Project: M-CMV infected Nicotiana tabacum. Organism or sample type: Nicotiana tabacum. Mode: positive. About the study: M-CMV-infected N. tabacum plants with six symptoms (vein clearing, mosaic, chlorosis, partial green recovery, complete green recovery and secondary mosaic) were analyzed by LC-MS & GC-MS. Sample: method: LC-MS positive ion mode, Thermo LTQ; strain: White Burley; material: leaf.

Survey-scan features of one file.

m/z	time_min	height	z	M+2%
207.1	2.67	8.4e5	1	-
201.3	2.67	1.4e5	-	-
390.3	2.67	1.4e5	-	-
606.1	2.67	8.6e4	-	-
367.4	2.67	8.4e4	-	-
184.2	2.68	6.1e5	-	-
386.1	2.68	7.2e4	1	-
206.2	2.68	6.8e4	-	-
174.0	2.70	7.3e4	1	15
196.0	2.72	8.7e4	-	-
344.3	2.73	9.8e4	1	-
439.2	2.76	1.0e5	-	-
200.1	2.77	2.4e7	1	28
398.9	2.77	7.3e5	1	-
400.8	2.77	5.4e5	1	-
222.1	2.77	1.4e5	1	-
331.3	2.77	9.0e4	1	23
478.0	2.77	8.5e4	1	-
851.9	2.77	7.2e4	1	-
477.4	2.78	8.7e4	-	-
430.4	2.80	7.1e4	-	-
424.2	2.82	1.2e5	-	-
429.3	2.82	7.2e4	-	-
406.1	2.83	3.2e5	1	4
411.3	2.83	2.0e5	1	-
175.2	2.83	8.4e4	1	-
96.1	2.83	3.5e5	-	-
405.5	2.83	6.4e4	-	-
169.1	2.84	1.4e5	1	-
312.2	2.84	1.1e5	1	-
370.1	2.84	9.3e4	-	-
252.1	2.86	7.3e4	1	-
420.3	2.86	6.9e5	1	4
425.4	2.86	2.1e5	1	-
827.1	2.86	6.4e4	-	-
288.2	2.88	3.7e5	1	4
293.2	2.88	9.2e4	1	-
388.4	2.89	1.0e5	1	-
440.2	2.89	8.8e4	1	10
705.5	2.91	7.5e4	1	11
